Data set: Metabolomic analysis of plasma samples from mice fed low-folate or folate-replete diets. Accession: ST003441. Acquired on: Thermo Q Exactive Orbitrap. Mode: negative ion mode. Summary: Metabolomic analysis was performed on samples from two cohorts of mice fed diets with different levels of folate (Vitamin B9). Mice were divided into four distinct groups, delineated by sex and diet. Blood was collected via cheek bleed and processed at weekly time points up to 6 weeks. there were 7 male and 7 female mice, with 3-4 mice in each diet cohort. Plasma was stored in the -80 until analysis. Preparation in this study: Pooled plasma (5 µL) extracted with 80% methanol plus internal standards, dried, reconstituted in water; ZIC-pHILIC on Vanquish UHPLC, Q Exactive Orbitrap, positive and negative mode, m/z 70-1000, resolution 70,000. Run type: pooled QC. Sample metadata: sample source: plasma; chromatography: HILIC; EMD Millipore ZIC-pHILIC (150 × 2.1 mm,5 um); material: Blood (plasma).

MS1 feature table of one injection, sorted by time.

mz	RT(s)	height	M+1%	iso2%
269.078	375	9.6e4	-	-
543.140	375	5.0e4	-	-
133.051	375	4.6e4	-	-
161.046	376	1.6e5	-	-
396.117	376	1.3e5	-	-
230.115	376	9.1e4	-	-
128.030	376	8.1e4	-	-
320.162	376	8.0e4	-	-
217.053	376	5.1e4	-	-
299.069	377	6.7e4	-	-
418.099	377	6.2e4	-	-
319.078	377	4.4e4	-	-
217.083	378	1.3e5	-	-
303.001	378	1.2e5	23	-
493.146	378	1.1e5	35	-
188.037	378	4.9e4	-	-
145.014	378	3.6e4	-	-
215.838	380	2.3e5	-	-
379.979	380	1.6e5	-	-
150.017	380	1.6e5	-	-
295.771	380	1.1e5	-	-
217.836	380	1.1e5	-	-
300.987	380	9.8e4	-	-
223.009	380	7.8e4	-	-
306.769	380	5.9e4	-	-
304.771	380	5.4e4	-	-
127.997	380	5.2e4	-	-
313.737	380	4.7e4	-	-
231.099	380	3.9e4	-	-
279.060	381	1.9e5	16	-
224.804	381	1.7e5	-	-
226.802	381	1.0e5	-	-
315.735	381	6.3e4	-	-
156.067	381	6.1e4	-	-
190.010	381	4.4e4	-	-
225.088	381	4.3e4	-	-
227.932	381	3.9e4	-	-
126.905	382	2.3e5	-	-
339.124	382	1.6e5	18	-
374.116	382	1.4e5	-	-
297.769	382	9.4e4	-	-
253.020	382	8.1e4	-	-
887.566	382	7.1e4	-	-
131.010	382	7.0e4	-	-
308.015	382	6.2e4	-	-
201.089	382	5.4e4	-	-
396.866	382	5.3e4	-	-
257.078	382	5.0e4	-	-
318.997	382	3.9e4	-	-
348.023	382	3.7e4	-	-
142.066	383	2.6e5	-	-
289.141	383	1.9e5	-	-
203.093	383	1.7e5	-	-
415.175	383	1.6e5	-	-
100.041	383	8.4e4	-	-
129.033	383	7.8e4	-	-
203.071	383	7.8e4	-	-
136.992	383	6.8e4	-	-
176.057	383	6.7e4	-	-
218.046	383	5.9e4	-	-
186.056	383	5.9e4	-	-
370.082	383	5.1e4	-	-
633.235	383	4.8e4	-	-
311.169	383	3.9e4	-	-
330.001	383	3.7e4	-	-
224.093	383	3.6e4	-	-
407.173	384	2.8e5	26	-
437.015	384	1.1e5	-	-
216.969	384	9.5e4	-	-
156.054	384	8.5e4	-	-
580.181	384	8.2e4	-	-
225.934	384	6.3e4	-	-
385.034	384	4.3e4	-	-
349.008	384	4.0e4	-	-
452.140	384	3.7e4	-	-
380.906	384	3.7e4	-	-
162.077	385	2.4e5	-	-
445.129	385	2.0e5	21	-
328.023	385	1.5e5	-	-
128.031	385	1.3e5	-	-
330.997	385	1.3e5	-	-
302.052	385	9.2e4	-	-
380.130	385	7.1e4	-	-
153.054	385	6.7e4	-	-
234.922	385	5.6e4	-	-
130.066	385	5.4e4	-	-
409.095	385	5.3e4	-	-
218.966	385	5.2e4	-	-
128.042	385	5.0e4	-	-
236.950	385	4.9e4	-	-
596.123	385	4.9e4	-	-
265.120	385	4.8e4	-	-
405.975	385	4.3e4	-	-
565.197	385	4.3e4	-	-
376.090	385	4.1e4	-	-
292.016	385	4.0e4	-	-
311.101	385	3.7e4	-	-
325.185	385	3.7e4	-	-
140.987	387	3.0e5	-	-
655.229	387	1.5e5	28	-
640.245	387	1.5e5	35	-
159.093	387	1.3e5	-	-
303.998	387	1.1e5	-	-
320.063	387	9.4e4	-	-
361.968	387	7.1e4	-	-
137.025	387	6.0e4	-	-
121.041	387	5.1e4	-	-
269.187	387	4.5e4	-	-
671.203	387	4.2e4	-	-
866.318	387	4.1e4	-	-
226.109	387	3.9e4	-	-
881.303	387	3.8e4	-	-
342.136	387	3.7e4	-	-
403.045	388	6.7e4	-	-
203.008	388	6.0e4	-	-
857.524	388	5.6e4	-	-
324.073	388	5.3e4	-	-
440.873	388	4.6e4	-	-
818.256	388	4.3e4	-	-
139.999	388	3.9e4	-	-
408.091	389	2.7e5	-	-
204.081	389	1.5e5	-	-
241.039	389	1.3e5	-	-
142.999	389	1.1e5	-	-
451.137	389	1.1e5	-	-
190.055	389	6.4e4	-	-
306.077	389	4.1e4	-	-
310.097	390	2.8e5	-	-
265.094	390	6.1e4	-	-
431.161	390	5.0e4	-	-
243.018	391	1.4e5	-	-
392.127	391	1.3e5	-	-
455.026	391	1.2e5	23	-
316.111	391	1.0e5	-	-
310.130	391	6.8e4	-	-
484.994	391	6.0e4	-	-
136.041	391	5.3e4	-	-
238.987	391	3.8e4	-	-
322.010	393	3.1e5	14	-
253.050	393	1.1e5	-	-
331.030	393	6.0e4	-	-
301.141	393	4.2e4	-	-
348.088	394	2.5e5	16	-
265.057	394	1.8e5	-	-
201.114	394	1.6e5	-	-
159.030	394	4.9e4	-	-
281.031	394	4.7e4	-	-
414.109	394	3.8e4	-	-
314.729	394	3.7e4	-	-
91.022	395	4.7e5	-	-
495.120	395	3.0e5	22	-
182.013	395	1.1e5	-	-
411.091	395	6.3e4	-	-
233.925	396	6.7e4	-	-
310.903	396	5.6e4	-	-
232.925	397	4.4e5	-	-
292.768	397	2.1e5	-	-
292.892	397	1.0e5	-	-
229.156	397	6.3e4	-	-
185.057	397	4.9e4	-	-
381.701	397	3.9e4	-	-
121.051	397	3.9e4	-	-
467.142	397	3.8e4	-	-
439.015	397	3.7e4	-	-
150.068	398	4.7e4	-	-
395.974	398	4.2e4	-	-
361.038	398	4.0e4	-	-
142.051	400	6.3e4	-	-
317.996	400	5.3e4	-	-
169.062	400	4.4e4	-	-
298.914	401	7.8e4	-	-
194.057	401	7.2e4	-	-
127.051	401	5.6e4	-	-
320.896	401	4.1e4	-	-
144.031	402	4.0e5	6	-
242.079	402	3.9e5	11	-
126.020	402	2.2e5	-	-
249.008	402	2.1e5	12	-
340.105	402	1.0e5	-	-
79.957	402	6.3e4	-	-
264.060	402	4.9e4	-	-
569.166	402	3.9e4	-	-
159.078	403	4.6e4	-	-
82.030	403	4.3e4	-	-
180.053	404	7.1e4	-	-
141.067	404	5.9e4	-	-
377.143	404	5.4e4	-	-
312.113	404	4.8e4	-	-
125.024	404	4.2e4	-	-
124.986	406	1.3e5	-	-
163.053	406	1.1e5	-	-
367.152	406	9.4e4	-	-
124.998	406	9.4e4	-	-
320.173	406	5.6e4	-	-
105.936	407	4.3e5	-	-
376.935	407	2.4e5	-	-
300.987	407	2.3e5	13	-
301.006	407	1.5e5	-	-
187.867	407	7.0e4	-	-
308.078	408	1.7e5	23	-
289.017	408	9.1e4	-	-
125.028	408	9.0e4	-	-
196.073	408	8.2e4	-	-
116.035	408	7.9e4	-	-
265.148	408	7.8e4	-	-
124.985	408	6.4e4	-	-
222.099	408	5.6e4	-	-
223.083	408	5.5e4	-	-
231.124	408	5.5e4	-	-
134.028	408	5.1e4	-	-
422.990	408	4.5e4	-	-
404.980	408	4.4e4	-	-
219.019	408	3.8e4	-	-
374.087	408	3.7e4	-	-
101.024	409	3.6e5	-	-
345.013	409	3.5e5	19	-
113.025	409	2.9e5	-	-
335.116	409	2.8e5	17	-
303.120	409	2.6e5	15	-
225.036	409	2.2e5	-	-
145.051	409	1.0e5	-	-
290.093	409	9.0e4	-	-
344.017	409	9.0e4	-	-
199.098	409	8.7e4	-	-
222.013	409	8.4e4	-	-
311.042	409	6.7e4	-	-
241.010	409	6.3e4	-	-
431.104	409	5.7e4	-	-
465.305	409	5.6e4	-	-
201.035	409	5.2e4	-	-
366.995	409	4.7e4	-	-
269.103	409	3.8e4	-	-
291.090	410	3.4e5	-	-
367.038	410	3.2e5	15	-
107.934	410	2.8e5	-	-
125.991	410	2.2e5	-	-
267.035	410	1.7e5	-	-
131.035	410	1.3e5	-	-
298.957	410	1.1e5	-	-
203.042	410	1.1e5	-	-
202.969	410	8.3e4	-	-
334.120	410	7.1e4	-	-
229.033	410	6.5e4	-	-
312.732	410	6.2e4	-	-
285.046	410	5.8e4	-	-
159.018	410	5.1e4	-	-
83.014	410	4.9e4	-	-
224.888	410	4.9e4	-	-
160.992	410	4.7e4	-	-
352.106	410	4.6e4	-	-
74.025	410	4.6e4	-	-
201.018	410	4.5e4	-	-
207.068	410	4.4e4	-	-
445.015	410	4.3e4	-	-
349.113	410	4.3e4	-	-
127.040	410	4.1e4	-	-
371.067	410	4.1e4	-	-
284.139	410	3.8e4	-	-
106.981	410	3.7e4	-	-
377.934	410	3.7e4	-	-
223.009	411	3.6e5	-	-
278.125	411	2.9e5	12	-
173.057	411	2.5e5	-	-
247.063	411	2.2e5	-	-
79.957	411	1.6e5	-	-
122.976	411	1.2e5	-	-
318.997	411	1.2e5	-	-
387.078	411	1.1e5	-	-
203.068	411	8.5e4	-	-
158.083	411	7.4e4	-	-
203.054	411	7.0e4	-	-
336.080	411	6.7e4	-	-
287.798	411	6.0e4	-	-
209.828	411	5.1e4	-	-
266.039	411	4.9e4	-	-
93.046	413	3.7e5	-	-
116.929	413	1.6e5	-	-
374.150	413	9.9e4	-	-
365.136	413	7.2e4	-	-
299.990	413	6.4e4	-	-
71.014	413	6.3e4	-	-
378.964	413	6.2e4	-	-
124.956	413	5.6e4	-	-
317.019	413	5.4e4	-	-
133.087	413	4.7e4	-	-
246.067	413	4.7e4	-	-
172.993	413	4.4e4	-	-
163.008	413	3.8e4	-	-
406.903	413	3.8e4	-	-
138.039	414	1.9e5	-	-
167.035	414	1.2e5	-	-
143.035	414	1.2e5	-	-
234.934	414	1.2e5	-	-
130.051	414	8.3e4	-	-
179.002	414	5.7e4	-	-
155.108	414	4.3e4	-	-
369.061	415	2.2e5	12	-
225.969	415	6.1e4	-	-
174.017	415	4.0e4	-	-
172.008	416	1.1e5	-	-
236.932	416	8.1e4	-	-
173.093	416	7.8e4	-	-
264.088	416	3.6e4	-	-
454.151	416	3.6e4	-	-
176.057	417	4.9e4	-	-
320.048	417	4.3e4	-	-
167.108	417	3.8e4	-	-
265.045	418	2.7e5	-	-
216.099	418	2.6e5	-	-
102.056	418	9.3e4	-	-
94.983	418	6.8e4	-	-
183.041	418	5.3e4	-	-
228.932	418	4.3e4	-	-
244.060	418	3.7e4	-	-
633.179	420	9.5e4	-	-
305.037	420	4.8e4	-	-
243.050	420	4.4e4	-	-
102.020	420	3.6e4	-	-
221.067	421	2.9e5	9	-
161.009	421	1.1e5	-	-
868.409	421	5.6e4	-	-
155.047	422	4.2e5	7	-
230.104	422	1.4e5	-	-
156.944	422	9.0e4	-	-
376.072	422	6.5e4	-	-
96.985	422	4.4e4	-	-
360.972	422	3.8e4	-	-
174.955	423	1.7e5	-	-
155.947	424	1.2e5	-	-
220.937	424	5.7e4	-	-
207.830	426	2.7e5	-	-
173.958	426	2.5e5	14	-
128.072	426	1.3e5	-	-
143.046	426	1.0e5	-	-
204.914	426	5.9e4	-	-
320.896	426	4.4e4	-	-
158.046	427	6.6e4	-	-
189.077	427	6.0e4	-	-
116.067	427	5.3e4	-	-
312.012	427	4.9e4	-	-
75.009	428	2.5e5	-	-
290.037	428	1.5e5	-	-
233.078	428	1.2e5	-	-
215.068	428	9.7e4	-	-
114.902	428	4.3e4	-	-
180.034	428	4.1e4	-	-
293.115	429	4.1e5	17	-
255.172	429	1.6e5	20	-
868.696	429	1.1e5	-	-
116.067	429	8.0e4	-	-
868.548	429	7.5e4	-	-
868.982	429	6.7e4	-	-
327.160	429	6.5e4	-	-
194.069	429	5.6e4	-	-
113.036	429	4.8e4	-	-
265.093	429	4.3e4	-	-
299.137	429	3.9e4	-	-
429.138	429	3.6e4	-	-
255.133	430	1.9e5	16	-
281.113	430	8.4e4	-	-
157.026	430	8.1e4	-	-
121.082	430	5.6e4	-	-
116.105	430	4.4e4	-	-
151.019	430	4.2e4	-	-
171.042	430	3.8e4	-	-
174.062	431	6.3e4	-	-
190.072	431	4.8e4	-	-
381.204	431	4.4e4	-	-
419.012	431	4.3e4	-	-
217.108	433	3.0e5	10	-
171.067	433	2.5e5	-	-
168.050	433	1.9e5	-	-
127.077	433	1.0e5	-	-
252.920	433	4.8e4	-	-
254.104	433	4.6e4	-	-
355.099	433	4.4e4	-	-
170.083	433	4.1e4	-	-
869.410	433	3.7e4	-	-
632.176	434	2.3e5	-	-
868.840	434	9.7e4	-	-
197.082	434	6.1e4	-	-
152.987	434	5.7e4	-	-
153.092	434	4.5e4	-	-
262.029	434	3.8e4	-	-
248.925	435	2.8e5	-	-
136.863	435	2.4e5	-	-
250.923	435	2.2e5	-	-
250.072	435	1.7e5	-	-
366.980	435	1.4e5	-	-
152.023	435	1.2e5	-	-
294.994	435	1.1e5	-	-
194.940	435	8.6e4	-	-
253.020	435	8.4e4	-	-
117.069	435	6.3e4	-	-
330.997	435	5.5e4	-	-
138.860	435	4.3e4	-	-
149.046	436	4.3e5	6	-
364.982	436	3.3e5	-	-
116.074	436	2.3e5	-	-
372.971	436	1.3e5	-	-
